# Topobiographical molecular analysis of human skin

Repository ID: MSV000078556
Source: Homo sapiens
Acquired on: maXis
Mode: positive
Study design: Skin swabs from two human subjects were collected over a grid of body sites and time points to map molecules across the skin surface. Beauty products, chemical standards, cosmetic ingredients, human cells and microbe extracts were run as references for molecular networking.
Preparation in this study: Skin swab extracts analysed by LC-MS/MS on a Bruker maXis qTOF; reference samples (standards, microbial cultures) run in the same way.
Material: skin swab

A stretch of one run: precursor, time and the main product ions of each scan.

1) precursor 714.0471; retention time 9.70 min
115.111   231; 117.090   165; 159.137   46; 173.152   457; 175.133   76;
231.195   284; 233.171   234; 241.200   45; 243.173   56; 269.719   166;
289.235   102; 291.215   58; 298.739   146; 299.240   62; 301.217   72;
327.762   110; 328.261   50; 347.275   55; 356.778   94; 385.800   81;
443.846   53; 714.039   1000

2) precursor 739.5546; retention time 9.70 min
115.112   66; 117.090   45; 173.151   66; 735.502   44; 735.991   89;
736.495   106; 736.568   896; 736.993   55; 737.070   1000; 737.570   437;
739.547   323

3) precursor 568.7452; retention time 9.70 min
117.090   362; 173.153   405; 231.197   269; 233.178   136; 270.223   144;
272.195   241; 289.239   167; 298.741   160; 328.256   265; 330.238   144;
560.094   331; 561.075   634; 561.410   545; 561.750   416; 562.083   323;
562.735   136; 563.061   249; 563.395   557; 566.755   1000; 567.089   934;
568.740   884

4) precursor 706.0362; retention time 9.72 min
115.110   385; 117.090   457; 159.135   100; 173.153   1000; 175.132   251;
231.192   573; 233.175   224; 289.235   198; 290.238   108; 291.217   166;
347.274   156; 349.257   177; 365.135   369; 366.134   121; 407.299   132;
503.873   108; 639.456   119; 702.520   156; 702.841   121; 703.004   127;
703.173   103; 704.180   158

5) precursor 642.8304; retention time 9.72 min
115.111   368; 117.089   296; 173.153   355; 175.129   204; 214.148   178;
233.176   178; 243.175   342; 269.720   474; 280.213   184; 359.757   224;
419.656   184; 437.676   204; 593.081   191; 636.815   540; 637.154   481;
637.482   632; 637.820   290; 638.168   257; 638.463   507; 638.801   388;
640.452   237; 642.823   1000

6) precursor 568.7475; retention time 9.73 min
173.153   459; 214.154   214; 231.196   236; 243.176   291; 269.719   291;
272.197   223; 301.211   186; 356.783   191; 429.275   277; 559.763   164;
561.082   328; 561.408   573; 561.754   346; 562.078   168; 562.732   182;
563.063   336; 563.394   195; 565.433   214; 565.788   168; 566.751   778;
567.086   618; 568.742   1000

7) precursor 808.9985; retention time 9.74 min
95.087   34; 173.152   110; 283.257   55; 319.739   35; 385.224   38;
676.456   37; 725.033   248; 725.531   502; 726.034   119; 726.829   52;
727.031   51; 727.505   1000; 728.010   737; 728.511   426; 729.018   175;
729.519   41; 735.473   35; 788.438   37; 806.547   57; 806.953   49;
807.056   61; 807.471   37

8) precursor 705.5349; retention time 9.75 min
115.110   225; 117.089   560; 173.153   1000; 174.157   130; 175.130   313;
176.135   98; 231.162   109; 231.194   956; 232.197   174; 233.173   433;
234.175   104; 261.205   88; 289.236   321; 291.215   163; 347.277   124;
365.135   355; 366.142   109; 407.298   137; 465.344   148; 702.510   93;
704.011   88; 705.526   124

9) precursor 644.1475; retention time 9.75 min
173.153   244; 175.127   86; 231.199   139; 233.173   161; 261.200   80;
264.870   93; 270.723   80; 272.194   148; 289.237   105; 291.212   120;
636.759   86; 636.814   207; 637.155   157; 637.485   83; 637.728   102;
638.456   99; 638.798   228; 639.117   204; 639.151   123; 642.315   114;
642.493   519; 644.139   1000

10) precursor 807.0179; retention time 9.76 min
115.110   98; 173.151   150; 341.307   59; 671.491   69; 722.542   219;
722.977   76; 723.054   86; 723.551   206; 725.026   562; 725.531   514;
726.039   177; 726.529   130; 727.508   1000; 728.010   698; 728.511   435;
729.009   265; 739.006   88; 778.815   59; 803.989   84; 804.077   91;
804.582   162; 805.075   69

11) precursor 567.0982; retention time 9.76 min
115.110   598; 173.153   878; 214.153   378; 231.196   390; 233.173   299;
243.178   293; 269.716   311; 282.276   207; 331.241   256; 361.934   238;
429.293   262; 559.432   500; 559.764   463; 560.089   518; 561.078   1000;
561.410   695; 561.748   232; 562.074   274; 562.728   329; 563.060   348;
565.101   226; 565.431   293

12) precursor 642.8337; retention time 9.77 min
115.111   310; 117.089   259; 173.155   588; 175.133   176; 233.174   333;
261.203   130; 269.721   157; 291.213   181; 297.275   208; 298.740   130;
381.281   190; 429.279   148; 636.813   199; 637.148   273; 637.482   380;
637.815   241; 638.464   292; 638.797   458; 639.140   144; 639.471   245;
640.445   208; 642.829   1000

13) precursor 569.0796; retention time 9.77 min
117.090   247; 173.154   256; 214.154   441; 231.196   256; 233.175   330;
243.176   326; 269.717   203; 301.221   233; 330.237   203; 388.270   198;
400.296   220; 561.077   529; 561.414   586; 561.748   300; 562.732   467;
563.070   352; 563.393   476; 565.435   207; 566.755   383; 567.089   952;
567.417   1000; 569.072   621

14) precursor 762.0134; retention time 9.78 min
137.107   63; 253.212   91; 279.707   85; 281.246   143; 309.126   66;
309.274   69; 375.214   71; 376.718   66; 405.806   63; 447.284   66;
467.306   69; 636.895   66; 727.508   1000; 728.005   662; 728.429   63;
728.510   291; 729.007   214; 729.505   63; 758.588   99; 759.565   104;
760.075   80; 762.009   115

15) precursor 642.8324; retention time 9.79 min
115.112   141; 117.089   390; 173.152   230; 175.131   127; 233.172   147;
234.176   102; 269.718   139; 289.231   102; 298.743   116; 301.213   119;
327.761   114; 328.760   122; 636.814   413; 636.875   114; 637.145   222;
637.485   305; 637.816   136; 638.150   114; 638.466   227; 638.792   460;
639.140   161; 642.827   1000

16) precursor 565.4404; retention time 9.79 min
115.110   433; 117.090   410; 173.154   1000; 175.131   393; 231.194   326;
233.172   320; 243.178   365; 270.220   320; 272.200   326; 327.778   270;
330.240   455; 357.276   275; 559.427   730; 559.762   343; 560.092   315;
561.079   972; 561.413   483; 561.747   916; 562.732   567; 563.071   522;
563.389   393; 565.435   371

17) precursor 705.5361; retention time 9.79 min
115.076   163; 117.089   215; 173.153   1000; 174.158   259; 175.132   333;
231.192   467; 232.199   182; 233.176   322; 289.240   170; 290.231   170;
291.214   133; 365.135   278; 366.136   111; 407.298   156; 465.346   111;
485.343   144; 523.376   144; 648.503   107; 702.186   137; 702.853   248;
703.176   222; 703.837   141

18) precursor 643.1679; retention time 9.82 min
115.111   453; 117.090   295; 133.091   201; 173.153   525; 233.169   338;
243.179   209; 269.719   252; 291.225   230; 312.190   216; 327.760   281;
371.236   252; 509.916   209; 636.814   691; 637.146   482; 637.485   741;
637.824   273; 638.470   467; 638.810   547; 640.454   259; 640.779   338;
640.944   281; 643.160   1000

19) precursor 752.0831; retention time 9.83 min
115.110   86; 117.093   101; 123.941   89; 159.138   136; 173.153   393;
227.192   78; 232.909   86; 255.160   93; 261.715   82; 284.814   86;
289.230   93; 310.254   82; 336.261   97; 403.319   82; 508.718   86;
720.504   86; 722.977   86; 738.499   86; 748.549   89; 749.659   101;
750.576   140; 752.075   1000

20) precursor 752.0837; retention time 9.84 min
115.111   80; 117.089   103; 136.124   73; 171.099   56; 173.153   101;
174.157   52; 175.129   68; 231.195   103; 233.174   113; 234.179   59;
247.191   56; 252.262   52; 268.734   61; 270.239   70; 327.766   56;
429.280   73; 561.423   54; 748.172   66; 749.561   54; 750.203   54;
750.569   115; 752.073   1000

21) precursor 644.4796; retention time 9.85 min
115.112   191; 117.090   185; 173.153   179; 175.131   167; 231.191   116;
233.174   146; 249.208   134; 270.221   152; 597.966   110; 636.812   361;
637.148   373; 637.483   116; 637.814   122; 638.473   290; 638.809   260;
639.133   176; 639.477   102; 640.122   137; 640.784   125; 642.489   890;
642.825   692; 644.477   1000

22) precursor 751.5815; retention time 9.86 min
101.093   31; 115.077   39; 115.112   44; 117.087   49; 118.093   60;
145.958   30; 159.139   36; 173.155   82; 189.147   30; 233.175   31;
270.224   36; 301.720   30; 337.102   34; 427.294   30; 743.054   65;
743.556   31; 744.143   34; 746.050   34; 748.026   30; 750.043   31;
750.078   43; 751.571   1000

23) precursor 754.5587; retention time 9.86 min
107.965   49; 115.112   68; 117.089   133; 161.132   46; 173.151   145;
175.132   61; 181.150   46; 231.197   89; 233.177   82; 234.179   57;
269.161   48; 333.281   51; 365.131   82; 744.051   53; 746.076   49;
746.553   49; 751.569   1000; 751.644   59; 752.075   863; 752.216   65;
752.574   352; 754.551   416

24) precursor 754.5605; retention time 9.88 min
115.113   44; 117.089   98; 122.925   38; 173.152   52; 227.201   55;
231.193   52; 233.173   74; 241.217   44; 328.266   38; 365.138   51;
503.347   36; 531.407   36; 737.484   55; 743.061   39; 743.552   50;
746.043   44; 747.097   41; 751.460   44; 751.572   892; 752.073   1000;
752.575   475; 754.552   564

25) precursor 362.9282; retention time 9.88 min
105.032   1000; 151.095   579; 158.966   553; 163.071   1000; 164.080   395;
196.130   500; 197.969   579; 226.948   526; 228.963   631; 243.101   526;
327.283   737; 360.360   500

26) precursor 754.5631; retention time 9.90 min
101.095   72; 115.108   72; 117.090   153; 173.153   224; 182.077   75;
203.162   84; 231.200   72; 233.174   134; 269.723   81; 315.861   72;
327.770   131; 426.756   90; 485.343   72; 563.380   84; 622.894   69;
747.674   72; 750.078   81; 751.070   97; 751.573   1000; 752.074   894;
752.228   69; 752.573   439
